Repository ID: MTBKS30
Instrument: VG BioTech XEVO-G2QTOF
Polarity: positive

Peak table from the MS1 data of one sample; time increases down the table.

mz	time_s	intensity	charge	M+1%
118.942	5	4.2e2	-	-
163.939	6	5.0e2	-	-
135.941	6	4.5e2	-	-
186.954	7	7.8e2	-	-
113.962	8	5.5e2	-	-
158.002	8	4.8e2	-	-
186.957	8	9.9e2	1	16
135.943	9	6.3e2	1	5
163.940	10	4.6e2	-	-
128.951	11	7.5e2	-	-
159.963	11	4.4e2	1	5
130.966	13	1.2e3	-	-
182.984	15	6.2e2	-	-
182.982	18	4.5e2	1	20
158.002	18	5.5e2	-	-
128.950	20	8.4e2	-	-
186.953	21	5.6e2	-	-
143.959	21	4.4e2	-	-
159.967	23	4.2e2	-	-
128.949	24	6.4e2	-	-
182.987	24	6.3e2	-	-
113.963	26	7.6e2	1	14
186.956	26	9.2e2	-	-
182.985	26	7.3e2	-	-
163.940	30	4.2e2	-	-
186.958	31	7.6e2	1	12
158.003	34	4.9e2	-	-
158.000	34	4.2e2	-	-
135.945	36	7.4e2	-	-
128.950	36	7.4e2	-	-
182.985	36	4.3e2	-	-
143.958	38	4.6e2	-	-
186.956	38	9.0e2	-	-
118.941	39	5.3e2	-	-
182.985	39	4.7e2	-	-
152.042	42	5.0e2	-	-
214.917	43	5.4e2	-	-
383.925	44	1.2e3	-	-
428.900	44	6.1e2	-	-
296.940	44	7.0e2	-	-
413.870	44	4.5e2	-	-
412.923	44	9.4e2	-	-
426.898	44	7.8e2	-	-
512.886	44	5.2e2	-	-
452.906	44	5.2e2	-	-
314.954	44	4.9e2	-	-
496.916	44	4.5e2	-	-
385.926	44	9.0e2	-	-
219.984	44	7.9e2	-	-
271.948	44	4.3e2	-	-
411.927	44	8.5e2	-	-
116.982	44	6.3e2	-	-
68.981	44	1.2e3	1	10
66.018	44	5.8e2	-	-
143.996	44	5.3e2	-	-
167.013	44	4.9e2	-	-
410.923	44	1.3e3	-	-
526.900	44	6.3e2	-	-
81.520	44	6.0e2	-	-
399.898	44	6.0e2	-	-
582.888	44	4.9e2	-	-
583.904	44	4.5e2	-	-
658.863	44	4.2e2	-	-
270.947	45	1.3e3	-	-
94.044	45	1.1e3	-	-
656.862	45	1.1e3	-	-
411.921	45	1.0e3	-	-
115.988	45	9.4e2	-	-
82.013	45	8.7e2	-	-
525.898	45	5.3e2	-	-
655.852	45	5.3e2	-	-
610.893	45	5.3e2	-	-
244.000	45	5.0e2	-	-
241.965	45	4.6e2	-	-
116.985	45	9.8e2	-	-
158.012	45	5.2e2	-	-
328.900	45	5.0e2	-	-
203.971	45	1.3e3	-	-
427.903	45	7.4e2	-	-
287.960	45	5.0e2	-	-
386.932	45	4.9e2	-	-
106.003	45	4.6e2	-	-
611.883	45	4.2e2	-	-
269.948	45	1.2e3	-	-
134.995	45	8.8e2	-	-
220.981	45	6.8e2	-	-
612.881	45	6.3e2	-	-
541.889	45	6.0e2	1	37
643.879	45	5.8e2	-	-
386.923	45	5.2e2	-	-
498.913	45	4.9e2	-	-
354.934	45	4.9e2	-	-
133.999	45	1.0e3	-	-
88.990	45	8.2e2	-	-
399.908	45	7.5e2	-	-
524.903	45	7.3e2	-	-
542.881	45	7.3e2	1	34
87.993	45	6.9e2	-	-
284.920	45	6.5e2	-	-
426.899	45	1.3e3	-	-
130.965	45	8.0e2	-	-
655.863	45	7.0e2	-	-
243.001	45	6.7e2	-	-
143.999	45	5.0e2	-	-
415.878	45	4.5e2	1	43
556.863	45	5.5e2	1	54
73.531	45	1.1e3	-	-
286.959	45	8.4e2	-	-
218.949	45	7.4e2	-	-
540.877	45	7.0e2	-	-
240.965	45	6.8e2	-	-
107.000	45	6.4e2	-	-
220.976	45	4.7e2	-	-
542.870	45	4.7e2	-	-
288.954	45	4.4e2	-	-
527.892	45	4.4e2	-	-
428.896	45	7.3e2	-	-
426.903	46	1.4e3	-	-
203.973	46	1.1e3	-	-
82.537	46	9.3e2	-	-
284.926	46	7.9e2	-	-
442.872	46	6.9e2	-	-
654.875	46	6.6e2	-	-
330.932	46	5.2e2	-	-
220.986	46	5.0e2	-	-
611.894	46	4.4e2	-	-
265.017	46	8.9e2	-	-
427.899	46	6.9e2	-	-
296.937	46	5.9e2	-	-
82.016	46	5.6e2	-	-
241.964	46	4.5e2	-	-
214.917	46	1.1e3	-	-
400.897	46	9.8e2	-	-
442.880	46	6.2e2	-	-
204.969	46	5.7e2	-	-
414.882	46	4.8e2	-	-
583.895	46	4.4e2	-	-
657.869	46	4.7e2	-	-
412.919	46	7.2e2	1	43
265.014	46	6.6e2	-	-
286.955	46	6.2e2	-	-
157.016	46	5.1e2	-	-
219.987	46	4.4e2	-	-
426.898	46	8.6e2	-	-
66.018	46	5.7e2	-	-
314.921	46	4.9e2	-	-
354.931	46	4.3e2	-	-
638.893	46	7.1e2	-	-
146.165	46	6.9e2	-	-
428.908	46	5.3e2	-	-
226.986	47	6.8e2	-	-
350.882	47	1.3e3	1	26
434.845	47	6.5e2	-	-
450.821	47	4.5e2	1	40
350.888	47	1.3e3	-	-
436.859	47	4.6e2	-	-
324.864	47	5.4e2	-	-
534.788	48	6.8e2	-	-
338.840	48	6.5e2	-	-
656.700	48	5.1e2	-	-
572.753	48	9.9e2	-	-
574.749	48	5.4e2	-	-
504.769	48	5.1e2	-	-
238.904	48	4.4e2	-	-
658.712	48	7.5e2	-	-
189.159	48	4.6e2	-	-
908.594	48	5.3e2	-	-
740.686	48	5.2e2	-	-
274.873	48	4.5e2	-	-
489.793	48	4.3e2	-	-
710.669	49	5.7e2	-	-
1131.461	49	4.9e2	-	-
1132.479	49	4.8e2	-	-
964.517	49	9.0e2	-	-
882.579	49	5.7e2	-	-
1006.519	49	7.1e2	-	-
1216.433	49	7.1e2	-	-
1005.519	49	7.0e2	-	-
526.755	49	6.4e2	-	-
1047.485	49	5.8e2	-	-
543.729	49	5.8e2	-	-
1384.347	49	4.7e2	1	77
1258.400	49	5.3e2	-	-
962.536	49	1.1e3	-	-
1132.453	49	9.1e2	-	-
1046.504	49	8.7e2	-	-
966.521	49	7.4e2	-	-
1050.495	49	6.9e2	-	-
1174.428	49	4.7e2	-	-
963.555	49	4.7e2	-	-
1470.292	49	4.5e2	-	-
294.844	49	1.2e3	-	-
376.807	49	8.1e2	-	-
1300.382	49	7.5e2	1	60
921.557	49	6.9e2	1	84
1049.505	49	5.8e2	1	46
796.597	49	5.4e2	-	-
1090.462	49	5.3e2	1	109
1130.432	49	5.3e2	-	-
924.546	49	4.1e2	-	-
628.690	49	1.4e3	-	-
878.577	49	1.3e3	1	45
462.766	49	1.1e3	-	-
796.614	49	8.7e2	-	-
1089.470	49	6.5e2	1	78
1218.429	49	5.1e2	1	48
1173.448	49	5.1e2	-	-
630.685	49	4.2e2	-	-
1216.409	49	8.2e2	-	-
1174.441	49	6.4e2	-	-
210.884	49	5.8e2	-	-
1214.415	49	5.8e2	-	-
1218.409	49	5.4e2	1	46
796.625	49	5.2e2	-	-
963.523	49	4.4e2	-	-
1048.494	49	1.2e3	-	-
712.651	49	1.1e3	-	-
794.601	49	1.0e3	-	-
1130.463	49	6.3e2	-	-
1134.436	49	5.7e2	1	51
923.545	49	4.5e2	-	-
882.568	49	4.5e2	-	-
628.700	50	1.0e3	-	-
543.737	50	8.2e2	-	-
718.607	50	6.8e2	-	-
1261.379	50	5.6e2	1	46
1008.496	50	5.0e2	1	71
1220.370	50	4.6e2	1	59
236.076	50	4.6e2	-	-
1050.465	50	4.3e2	-	-
548.687	50	1.0e3	-	-
634.644	50	9.8e2	-	-
884.542	50	8.8e2	-	-
376.803	50	7.9e2	-	-
1136.418	50	7.4e2	-	-
886.530	50	7.0e2	-	-
802.569	50	6.7e2	-	-
1388.314	50	5.1e2	-	-
1047.512	50	5.0e2	-	-
210.881	50	4.5e2	-	-
1303.349	50	4.5e2	1	101
800.591	50	6.1e2	-	-
1092.474	50	5.7e2	-	-
1132.435	50	4.9e2	-	-
1051.500	50	4.4e2	-	-
800.568	50	8.3e2	-	-
968.497	50	6.8e2	1	47
878.591	50	5.9e2	-	-
466.725	50	9.5e2	-	-
884.524	50	7.1e2	1	27
601.765	50	7.7e2	-	-
349.885	50	7.4e2	-	-
716.629	50	5.9e2	-	-
292.933	50	9.8e2	-	-
634.657	50	7.4e2	-	-
265.923	50	6.8e2	-	-
550.685	50	6.8e2	-	-
886.547	50	4.5e2	-	-
390.909	50	1.0e3	-	-
249.040	50	7.8e2	-	-
638.613	50	5.7e2	-	-
247.913	50	8.3e2	-	-
105.109	50	7.2e2	-	-
183.960	50	6.7e2	-	-
386.734	51	7.9e2	-	-
165.965	51	4.4e2	-	-
410.988	51	4.2e2	-	-
209.955	51	6.0e2	-	-
175.117	51	7.3e2	-	-
167.021	51	9.4e2	-	-
620.617	51	5.9e2	-	-
171.016	51	1.0e3	-	-
350.770	51	7.0e2	-	-
249.035	51	5.2e2	-	-
620.632	51	4.2e2	-	-
140.070	51	1.2e3	-	-
174.130	51	1.1e3	-	-
105.112	51	5.7e2	-	-
125.060	51	9.5e2	1	12
286.141	51	9.4e2	-	-
322.151	51	7.1e2	-	-
177.092	51	5.0e2	-	-
298.990	51	7.5e2	-	-
106.050	51	7.4e2	-	-
446.739	51	7.4e2	-	-
101.071	51	6.3e2	-	-
184.073	52	8.5e2	-	-
446.733	52	7.6e2	-	-
176.882	52	7.1e2	-	-
312.808	52	7.1e2	-	-
373.029	52	8.4e2	-	-
259.112	52	8.8e2	-	-
298.995	52	1.0e3	-	-
120.066	52	7.9e2	-	-
81.034	52	6.4e2	-	-
309.058	52	6.4e2	-	-
163.061	52	5.8e2	-	-
116.034	52	4.5e2	-	-
373.022	52	4.3e2	-	-
162.112	52	8.8e2	-	-
383.075	52	5.0e2	-	-
109.028	52	1.2e3	1	15
357.033	52	7.6e2	-	-
149.063	52	6.7e2	-	-
335.070	52	6.8e2	-	-
212.849	52	5.9e2	-	-
310.817	52	4.6e2	-	-
298.992	53	7.7e2	-	-
102.055	53	1.2e3	-	-
186.015	53	6.2e2	-	-
249.036	53	5.8e2	-	-
490.174	53	4.9e2	-	-
134.080	53	5.1e2	-	-
149.060	53	5.2e2	-	-
219.026	54	6.6e2	-	-
394.981	54	7.9e2	-	-
149.044	54	4.8e2	-	-
383.082	54	4.2e2	-	-
285.010	54	6.8e2	-	-
335.074	54	6.6e2	-	-
261.037	54	5.6e2	-	-
319.067	54	4.5e2	-	-
249.039	54	7.3e2	-	-
176.104	54	5.5e2	-	-
173.020	55	1.2e3	-	-
302.032	55	7.6e2	-	-
455.115	55	1.3e3	-	-
302.026	55	8.4e2	-	-
517.002	55	7.1e2	-	-
104.108	55	5.2e2	-	-
97.032	55	4.4e2	-	-
139.057	55	1.3e3	-	-
176.087	55	6.6e2	-	-
293.066	55	4.3e2	-	-
147.077	55	9.4e2	-	-
176.091	55	9.0e2	-	-
163.062	55	6.7e2	-	-
307.042	55	6.0e2	-	-
258.113	55	4.5e2	-	-
231.024	56	6.0e2	-	-
157.012	56	5.0e2	-	-
121.029	56	5.8e2	-	-
153.075	56	8.5e2	-	-
121.027	56	5.8e2	-	-
490.176	56	8.1e2	-	-
186.076	56	6.3e2	-	-
231.028	56	5.2e2	-	-
263.017	56	1.1e3	-	-
441.104	56	1.1e3	-	-
109.028	56	1.0e3	-	-
285.116	56	4.8e2	-	-
69.033	56	1.3e3	-	-
256.080	56	6.7e2	-	-
291.053	56	4.9e2	-	-
168.064	56	4.5e2	-	-
294.190	56	6.8e2	-	-
95.049	57	1.4e3	1	9
187.107	57	1.2e3	-	-
146.116	57	1.1e3	-	-
251.076	57	5.4e2	-	-
264.070	57	4.6e2	-	-
115.038	57	9.0e2	-	-
344.130	57	8.5e2	-	-
783.201	57	7.5e2	-	-
686.255	57	4.8e2	1	36
104.108	57	4.5e2	-	-
199.060	57	4.3e2	-	-
441.096	57	1.3e3	-	-
101.060	57	7.4e2	-	-
172.096	57	7.4e2	-	-
289.090	57	7.3e2	-	-
141.018	57	6.8e2	-	-
204.121	57	5.1e2	-	-
146.091	57	5.1e2	-	-
182.079	57	5.1e2	-	-
117.054	57	5.0e2	-	-
131.123	57	4.9e2	-	-
136.075	57	1.4e3	-	-
337.089	57	1.4e3	1	16
181.052	57	9.1e2	-	-
294.195	57	6.1e2	-	-
476.160	57	4.8e2	-	-
262.042	57	4.5e2	-	-
299.133	57	4.4e2	-	-
206.102	57	8.1e2	-	-
128.107	57	7.8e2	-	-
194.075	57	6.7e2	-	-
205.119	57	6.6e2	-	-
275.992	57	6.4e2	-	-
99.044	57	7.8e2	-	-
396.036	57	6.7e2	-	-
137.080	57	5.5e2	-	-
285.120	57	4.7e2	-	-
343.125	57	9.9e2	-	-
189.039	57	7.3e2	-	-
128.071	57	7.3e2	-	-
83.049	57	6.3e2	-	-
143.034	57	5.2e2	-	-
335.074	57	1.1e3	1	9
175.059	57	6.4e2	-	-
